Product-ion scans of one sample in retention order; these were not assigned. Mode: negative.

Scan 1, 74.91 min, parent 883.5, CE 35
255.2/0.07
259.1/0.02
297.0/0.04
329.3/1.00
330.3/0.13
391.2/0.11
465.3/0.35
466.3/0.04
553.5/0.12
554.5/0.06
571.3/0.14
572.4/0.04
627.3/0.33
628.4/0.11
645.5/0.08
721.5/0.09
722.4/0.04
825.4/0.04

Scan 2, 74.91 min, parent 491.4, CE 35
396.4/0.04
441.4/1.00
454.2/0.22
455.2/0.38
456.2/0.40

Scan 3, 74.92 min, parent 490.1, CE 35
452.3/0.03
454.2/1.00

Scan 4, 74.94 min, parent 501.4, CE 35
396.4/0.08
441.5/1.00

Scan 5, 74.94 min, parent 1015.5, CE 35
436.5/0.60
598.5/0.48
835.3/0.34
899.4/0.64
956.4/0.35
971.9/0.31
993.0/1.00

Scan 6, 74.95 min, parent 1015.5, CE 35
381.4/0.32
456.2/1.00
623.4/0.16
694.6/0.37
936.7/0.55
945.2/0.36
972.6/0.73
978.7/0.24

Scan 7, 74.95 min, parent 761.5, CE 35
269.3/0.11
286.5/0.30
303.3/0.50
308.5/0.10
426.1/0.19
457.4/0.19
492.6/0.25
504.3/0.30
612.8/0.13
619.0/0.17
661.5/0.15
672.9/0.16
679.4/0.12
715.3/0.94
717.6/0.38
743.4/1.00
744.7/0.17
753.6/0.13

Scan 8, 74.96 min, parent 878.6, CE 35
747.5/0.07
818.5/1.00

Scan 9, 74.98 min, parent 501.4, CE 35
396.4/0.07
441.4/1.00

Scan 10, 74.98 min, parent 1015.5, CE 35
286.9/0.16
439.3/0.14
528.3/0.09
786.9/0.16
834.3/0.18
941.7/1.00
957.4/0.94
979.3/0.37
997.1/0.87
998.0/0.33
998.9/0.10

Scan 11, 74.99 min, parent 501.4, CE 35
396.4/0.06
397.4/0.03
441.5/1.00
442.4/0.33

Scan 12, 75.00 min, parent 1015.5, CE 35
501.2/0.17
503.2/0.24
704.6/0.34
779.6/0.17
790.3/0.36
869.7/0.07
873.8/0.24
894.2/0.58
924.7/0.12
948.7/1.00
995.6/0.40
998.1/0.85

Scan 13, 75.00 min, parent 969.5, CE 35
453.5/0.04
485.4/0.28
553.5/0.41
577.7/0.06
581.7/0.06
625.5/0.14
643.5/0.30
761.4/0.27
779.4/0.12
823.7/0.12
874.5/0.05
907.5/0.39
909.7/0.05
910.6/0.17
912.6/0.05
923.5/0.05
951.5/1.00
953.6/0.06

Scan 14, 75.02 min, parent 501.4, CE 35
396.4/0.04
397.5/0.07
441.5/0.54
442.4/1.00

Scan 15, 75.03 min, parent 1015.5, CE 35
441.5/0.16
496.6/0.17
529.1/0.40
672.6/0.34
685.6/0.06
764.5/0.24
785.0/0.34
896.5/0.40
936.3/0.21
949.0/0.19
972.5/0.35
985.5/1.00

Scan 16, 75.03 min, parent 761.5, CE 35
240.9/0.17
264.2/0.26
269.2/0.26
303.3/0.39
403.1/0.15
463.3/0.15
465.6/0.16
479.4/0.27
481.5/0.26
563.6/0.18
651.2/0.36
667.2/0.35
671.4/0.13
715.1/0.47
723.1/0.12
725.6/0.14
742.9/1.00
743.6/0.11

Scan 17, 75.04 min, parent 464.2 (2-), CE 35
241.0/0.56
255.3/0.73
295.4/0.13
375.2/0.84
376.4/0.18
391.3/0.55
407.2/0.19
451.3/0.13
553.3/0.49
575.4/0.17
673.3/0.37
687.5/0.35
688.6/0.14
736.3/0.59
737.3/0.25
753.4/1.00
754.4/0.28
777.5/0.16

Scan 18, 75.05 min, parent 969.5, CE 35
393.4/0.08
485.4/0.07
553.6/0.71
637.4/0.10
643.6/0.52
661.8/0.07
691.2/0.06
742.6/0.07
761.2/0.39
762.8/0.09
779.3/0.06
823.8/0.33
853.0/0.11
887.4/0.07
907.5/0.95
911.1/0.09
933.6/0.08
951.4/1.00

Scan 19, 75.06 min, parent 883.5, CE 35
255.3/0.04
327.4/0.03
328.7/0.06
329.4/1.00
391.4/0.12
465.3/0.33
553.4/0.18
571.4/0.11
627.3/0.32
645.5/0.04
721.5/0.18

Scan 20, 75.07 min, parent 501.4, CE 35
396.4/0.04
397.4/0.06
441.5/0.44
442.4/1.00

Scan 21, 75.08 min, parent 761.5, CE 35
228.7/0.14
293.3/0.15
303.3/0.27
381.4/0.24
391.6/0.23
402.8/0.15
463.7/0.58
485.9/0.21
623.7/0.24
646.4/0.29
663.3/0.17
673.5/0.17
687.5/0.14
703.7/0.15
715.4/1.00
723.1/0.16
742.4/0.47
743.7/0.24

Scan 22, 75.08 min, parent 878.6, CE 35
747.5/0.05
818.6/1.00
819.4/0.03
832.6/0.03

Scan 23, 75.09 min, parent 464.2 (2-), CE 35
241.1/0.53
255.4/0.65
297.0/0.17
345.2/0.13
375.3/0.88
376.4/0.21
391.2/0.37
407.3/0.22
553.4/0.64
554.4/0.16
575.5/0.11
669.5/0.12
673.5/0.46
687.6/0.34
736.4/0.58
737.6/0.30
753.5/1.00
754.4/0.29

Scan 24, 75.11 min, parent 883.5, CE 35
255.3/0.07
293.2/0.03
297.1/0.03
311.5/0.03
327.3/0.03
329.3/1.00
391.3/0.12
465.3/0.40
553.3/0.18
571.5/0.13
627.4/0.32
645.4/0.05
721.6/0.13

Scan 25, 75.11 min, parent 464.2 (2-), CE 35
241.1/0.70
255.3/0.61
297.0/0.22
336.1/0.16
375.3/0.89
376.3/0.19
391.3/0.43
407.3/0.18
451.3/0.13
553.4/0.40
575.3/0.22
673.3/0.34
674.3/0.13
687.6/0.32
736.4/0.61
737.4/0.17
753.4/1.00
754.6/0.33

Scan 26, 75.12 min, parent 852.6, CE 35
721.5/0.04
722.6/0.04
792.6/0.74
793.6/1.00
794.4/0.03

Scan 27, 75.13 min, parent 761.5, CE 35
357.5/0.17
447.4/0.12
455.5/0.08
492.4/0.08
499.1/1.00
507.2/0.10
546.8/0.16
558.2/0.08
571.6/0.11
635.5/0.12
647.6/0.10
674.2/0.31
716.2/0.44
718.4/0.09
725.8/0.16
726.4/0.15
744.4/0.22
745.3/0.41

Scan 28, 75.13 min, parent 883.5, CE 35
255.4/0.07
315.2/0.08
329.3/1.00
330.3/0.60
331.2/0.24
391.2/0.09
465.3/0.25
466.4/0.35
467.4/0.07
553.3/0.13
554.5/0.07
572.5/0.16
627.3/0.11
628.5/0.45
629.6/0.09
722.6/0.07
782.7/0.06
820.6/0.07

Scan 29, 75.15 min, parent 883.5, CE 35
255.3/0.06
297.1/0.02
329.3/1.00
391.3/0.06
465.4/0.37
553.3/0.06
571.5/0.09
627.4/0.22
645.5/0.03
721.6/0.08

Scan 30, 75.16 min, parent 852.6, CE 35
721.5/0.08
722.8/0.02
792.6/0.84
793.6/1.00

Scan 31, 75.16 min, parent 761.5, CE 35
306.1/0.28
345.4/0.31
391.2/0.09
442.2/0.43
443.4/0.19
449.4/0.39
522.6/0.13
552.9/0.09
575.6/0.11
624.6/0.13
698.2/0.39
702.5/0.18
716.5/1.00
718.4/0.12
725.1/0.30
731.8/0.29
744.2/0.32
744.9/0.42

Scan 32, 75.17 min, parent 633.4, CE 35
273.0/0.09
409.5/0.14
413.6/0.38
427.4/0.18
437.5/0.51
457.3/1.00
469.3/0.14
535.4/0.13
557.6/0.10
561.1/0.11
573.6/0.19
584.3/0.30
587.0/0.29
594.7/0.30
597.4/0.22
614.9/0.53
615.8/0.12
616.7/0.28

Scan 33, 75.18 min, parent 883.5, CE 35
255.1/0.04
256.2/0.07
329.3/1.00
330.3/0.60
331.3/0.14
391.2/0.04
465.3/0.22
466.3/0.13
553.3/0.11
554.5/0.10
571.6/0.14
572.6/0.12
627.4/0.16
628.3/0.26
721.2/0.06
722.4/0.06
825.4/0.04
826.4/0.05

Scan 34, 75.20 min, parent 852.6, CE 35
721.6/0.06
792.6/1.00

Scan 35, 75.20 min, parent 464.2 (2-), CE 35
190.8/0.20
241.0/0.63
255.3/1.00
256.4/0.14
294.2/0.12
345.2/0.13
375.3/0.69
376.3/0.17
391.3/0.37
535.5/0.14
553.4/0.59
575.3/0.35
673.2/0.47
687.5/0.49
736.6/0.61
737.5/0.13
753.5/0.83
754.6/0.34

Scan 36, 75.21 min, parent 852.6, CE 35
721.5/0.05
722.6/0.03
792.5/0.79
793.6/1.00
807.4/0.04

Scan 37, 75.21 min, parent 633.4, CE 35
301.2/0.23
409.6/0.15
415.3/0.14
427.0/0.16
437.6/1.00
441.6/0.24
457.5/0.85
481.3/0.13
492.7/0.16
496.7/0.17
499.1/0.24
574.4/0.16
587.1/0.27
589.4/0.16
596.8/0.32
611.8/0.38
614.7/0.37
615.6/0.69

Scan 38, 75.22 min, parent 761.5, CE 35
362.3/0.34
364.1/0.18
428.3/0.69
464.4/0.16
483.3/0.18
528.2/0.34
539.5/0.15
553.1/0.55
645.0/0.16
674.2/0.24
682.3/0.34
694.2/0.17
702.7/0.25
715.6/1.00
716.4/0.84
723.6/0.17
734.7/0.16
744.6/0.77

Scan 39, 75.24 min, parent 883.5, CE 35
255.3/0.05
256.4/0.02
293.3/0.02
311.3/0.03
329.3/1.00
330.4/0.22
391.3/0.08
465.3/0.39
466.4/0.09
553.3/0.13
554.4/0.03
571.5/0.18
572.4/0.03
627.3/0.35
628.5/0.08
721.5/0.12
722.5/0.06

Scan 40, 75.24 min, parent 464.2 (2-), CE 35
241.1/0.68
255.3/0.98
297.0/0.21
345.5/0.22
375.3/1.00
376.2/0.18
391.3/0.44
553.4/0.58
554.4/0.20
575.4/0.24
673.3/0.33
687.6/0.40
688.6/0.20
736.4/0.78
737.4/0.22
753.4/0.99
754.4/0.33
777.7/0.21

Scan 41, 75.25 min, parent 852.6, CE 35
721.5/0.06
792.6/1.00

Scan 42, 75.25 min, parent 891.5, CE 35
297.3/0.05
325.5/0.05
457.4/0.14
527.5/0.08
531.4/0.05
551.4/0.06
563.5/0.17
583.5/0.30
679.5/0.07
741.6/0.92
765.5/0.07
773.9/0.05
791.4/1.00
831.3/0.41
832.5/0.06
845.6/0.05
847.6/0.05
849.3/0.06

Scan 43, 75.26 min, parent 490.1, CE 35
452.4/0.02
454.3/1.00

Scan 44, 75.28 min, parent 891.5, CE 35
295.2/0.03
311.3/0.03
425.5/0.04
437.4/0.04
563.5/0.04
581.6/0.04
583.4/0.22
651.6/0.05
679.5/0.04
697.4/0.04
741.5/0.59
759.7/0.07
765.5/0.09
791.5/1.00
792.2/0.05
830.7/0.07
831.7/0.05
849.6/0.11

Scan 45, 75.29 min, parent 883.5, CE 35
255.3/0.06
297.2/0.03
329.3/1.00
330.3/0.17
391.3/0.06
465.3/0.29
466.3/0.04
553.3/0.10
554.4/0.03
571.4/0.14
572.5/0.04
627.3/0.29
628.4/0.08
721.4/0.11
722.5/0.05

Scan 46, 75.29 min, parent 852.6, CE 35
721.6/0.06
792.6/1.00

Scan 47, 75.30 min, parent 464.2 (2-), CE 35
241.0/0.72
255.2/0.94
297.0/0.20
336.2/0.19
345.4/0.16
375.3/0.97
376.3/0.16
391.3/0.57
553.3/0.55
554.3/0.18
575.4/0.19
673.4/0.47
687.5/0.38
688.6/0.24
736.4/0.71
737.4/0.28
753.4/1.00
754.6/0.41

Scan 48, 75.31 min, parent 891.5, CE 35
437.5/0.04
457.4/0.06
551.5/0.06
563.4/0.07
583.5/0.35
584.4/0.15
651.4/0.10
679.4/0.09
697.4/0.08
709.6/0.04
741.5/1.00
742.5/0.47
765.5/0.06
766.6/0.06
791.4/0.81
792.6/0.35
833.5/0.44
849.3/0.07

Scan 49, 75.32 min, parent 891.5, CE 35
446.8/0.04
457.4/0.13
563.5/0.13
583.5/0.44
593.6/0.04
637.4/0.04
651.6/0.06
653.6/0.07
679.5/0.13
723.5/0.04
724.3/0.04
741.6/1.00
759.6/0.09
765.6/0.14
791.6/0.85
830.5/0.05
847.4/0.04
849.6/0.16

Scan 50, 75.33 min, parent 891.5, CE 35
457.4/0.11
458.7/0.06
551.4/0.08
563.8/0.07
583.0/0.09
583.7/0.46
584.7/0.25
651.5/0.09
679.4/0.13
698.6/0.07
741.5/1.00
742.5/0.38
759.5/0.07
791.5/0.88
792.5/0.51
833.5/0.29
849.5/0.09
850.6/0.07

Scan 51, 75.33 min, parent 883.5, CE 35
255.2/0.09
329.4/1.00
330.4/0.20
391.3/0.17
465.3/0.30
466.5/0.10
553.3/0.15
554.4/0.03
571.4/0.16
572.4/0.03
627.3/0.27
628.4/0.10
645.4/0.03
704.5/0.03
721.3/0.12
722.6/0.06
783.6/0.03
784.7/0.04

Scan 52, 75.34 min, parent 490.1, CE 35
452.3/0.02
454.2/1.00

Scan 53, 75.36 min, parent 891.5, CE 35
437.5/0.10
457.5/0.09
563.5/0.07
564.5/0.06
583.5/0.36
584.6/0.20
653.6/0.06
679.7/0.09
680.6/0.06
741.5/1.00
742.6/0.40
759.5/0.06
765.6/0.17
791.5/0.93
792.5/0.41
833.5/0.32
849.5/0.07
850.4/0.09

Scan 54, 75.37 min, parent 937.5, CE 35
291.4/0.16
466.5/0.19
479.2/0.18
529.2/0.22
593.4/0.64
611.5/0.28
625.5/0.72
627.3/0.42
641.6/0.20
659.8/0.32
757.7/0.14
775.6/0.18
833.4/0.13
837.6/0.17
891.1/0.26
893.6/0.48
907.4/0.28
919.7/1.00

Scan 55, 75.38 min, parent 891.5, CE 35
564.6/0.08
583.4/0.10
584.4/0.29
585.4/0.06
654.6/0.07
680.6/0.15
698.5/0.09
741.7/0.30
742.5/0.80
743.5/0.37
766.6/0.08
791.4/0.06
792.5/1.00
793.5/0.50
833.4/0.48
834.6/0.30
850.6/0.09
851.6/0.08

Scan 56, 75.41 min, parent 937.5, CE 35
343.3/1.00
463.5/0.20
465.3/0.42
479.3/0.56
502.2/0.30
531.3/0.21
551.3/0.20
625.3/0.42
641.4/0.25
643.4/0.18
681.7/0.29
765.4/0.17
775.4/0.52
861.7/0.81
868.5/0.24
871.6/0.25
915.5/0.42
919.6/0.24

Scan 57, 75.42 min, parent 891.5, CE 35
457.3/0.09
458.6/0.07
552.5/0.06
564.2/0.07
583.4/0.08
584.4/0.34
585.5/0.05
741.6/0.25
742.5/0.79
743.5/0.21
766.6/0.06
767.6/0.06
791.7/0.12
792.5/1.00
793.6/0.35
833.4/0.28
834.4/0.20
850.6/0.10

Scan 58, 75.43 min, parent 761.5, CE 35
274.3/0.17
311.2/0.30
313.8/0.16
325.4/0.27
412.0/0.14
465.2/0.22
507.0/0.24
525.3/0.72
546.6/0.22
575.3/0.51
611.2/0.47
633.2/0.25
681.4/0.50
698.9/0.22
715.6/0.50
725.4/0.44
743.2/0.18
743.9/1.00

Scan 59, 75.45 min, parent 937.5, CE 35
327.4/0.25
343.2/0.41
463.3/0.16
479.0/0.58
501.2/0.23
625.4/1.00
715.0/0.17
753.5/0.62
780.9/0.88
798.2/0.14
817.7/0.17
818.6/0.50
833.8/0.22
835.4/0.19
877.9/0.27
892.3/0.16
915.5/0.21
919.4/0.32

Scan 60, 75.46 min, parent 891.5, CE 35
458.5/0.04
552.5/0.06
563.4/0.05
583.9/0.06
584.5/0.36
585.5/0.11
652.6/0.07
680.6/0.08
698.3/0.05
741.7/0.25
742.5/1.00
743.5/0.33
791.5/0.13
792.5/0.88
793.6/0.28
833.5/0.34
834.5/0.11
850.5/0.13

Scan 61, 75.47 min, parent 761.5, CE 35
238.3/0.29
357.5/0.31
422.8/0.48
449.6/0.27
479.1/0.30
505.0/0.34
581.6/0.47
584.2/0.76
646.5/0.65
661.3/0.41
687.3/0.38
689.4/0.65
703.5/0.42
715.8/0.62
721.5/1.00
725.2/0.37
738.9/0.46
743.5/0.72

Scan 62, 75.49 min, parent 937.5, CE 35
344.3/0.22
480.4/0.29
481.1/0.53
551.2/0.42
561.7/0.51
625.7/0.18
627.5/1.00
628.2/0.39
776.6/0.18
812.3/0.24
820.0/0.17
821.8/0.26
852.6/0.51
866.3/0.14
870.2/0.55
879.2/0.99
893.8/0.79
904.6/0.59

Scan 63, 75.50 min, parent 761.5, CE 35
281.4/0.13
429.4/0.17
471.4/0.18
573.4/0.19
607.5/0.40
632.4/0.18
672.0/0.14
679.3/0.51
687.7/0.38
703.1/0.28
715.7/0.32
717.5/0.23
723.7/0.12
725.3/0.39
727.6/0.17
741.2/0.41
742.8/1.00
743.7/0.27

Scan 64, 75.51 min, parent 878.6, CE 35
747.7/0.08
818.6/1.00
819.5/0.04
832.6/0.03

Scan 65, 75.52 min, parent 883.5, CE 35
255.4/0.09
329.4/1.00
391.4/0.07
465.3/0.26
553.3/0.12
571.4/0.11
627.4/0.31
645.4/0.03
721.5/0.12

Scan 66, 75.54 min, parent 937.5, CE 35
296.1/0.37
310.2/0.23
350.2/0.16
447.6/0.28
466.3/0.21
479.4/0.57
626.4/0.19
684.3/0.29
764.6/0.20
799.8/1.00
833.9/0.35
858.7/0.29
876.5/0.34
879.5/0.66
891.8/0.28
901.7/0.19
907.7/0.30
919.2/0.16

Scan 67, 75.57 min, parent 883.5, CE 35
255.4/0.05
329.3/1.00
391.3/0.09
465.3/0.33
553.3/0.12
571.4/0.13
627.4/0.34
721.5/0.13

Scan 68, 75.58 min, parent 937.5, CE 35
270.2/0.92
291.3/0.27
464.1/0.31
466.2/0.57
480.3/0.33
510.2/0.44
532.3/0.51
540.4/0.50
608.5/0.40
652.6/0.45
665.5/0.65
690.0/0.92
769.4/0.48
775.5/0.36
834.3/0.28
837.6/0.51
878.4/0.61
920.3/1.00

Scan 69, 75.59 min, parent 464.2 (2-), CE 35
223.0/0.17
241.1/0.54
255.3/0.81
256.4/0.18
293.3/0.17
375.3/1.00
376.3/0.22
391.3/0.47
407.3/0.51
553.3/0.50
554.4/0.15
575.4/0.27
673.3/0.41
687.4/0.40
736.3/0.75
737.4/0.39
753.5/0.86
754.5/0.40

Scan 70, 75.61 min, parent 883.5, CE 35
255.3/0.07
293.4/0.03
311.3/0.04
329.3/1.00
391.3/0.11
465.3/0.47
553.4/0.21
571.4/0.18
627.4/0.26
703.4/0.04
720.9/0.06
721.6/0.15
823.5/0.03
839.6/0.02

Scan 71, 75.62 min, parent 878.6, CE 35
747.6/0.06
818.5/1.00

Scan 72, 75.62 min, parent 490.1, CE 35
454.2/1.00

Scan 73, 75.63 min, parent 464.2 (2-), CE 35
241.1/0.75
255.2/0.90
293.3/0.24
297.1/0.22
336.1/0.21
375.3/1.00
391.2/0.44
407.3/0.60
428.2/0.17
553.3/0.54
575.5/0.21
673.3/0.36
687.5/0.25
736.3/0.66
737.5/0.19
753.4/0.88
754.4/0.29
777.6/0.18

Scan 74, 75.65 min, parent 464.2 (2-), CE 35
241.1/0.66
255.3/0.67
293.3/0.17
336.3/0.25
375.3/1.00
376.3/0.22
391.2/0.51
407.4/0.17
553.3/0.67
554.4/0.19
575.5/0.24
673.4/0.48
687.5/0.33
736.4/0.63
737.4/0.15
753.5/0.89
754.6/0.18
777.4/0.23

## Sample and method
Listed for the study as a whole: food metagenome, blank sample
MS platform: LTQ-FT (Thermo Fisher Scientific)
This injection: organism: food metagenome; food: Pork hum
Project: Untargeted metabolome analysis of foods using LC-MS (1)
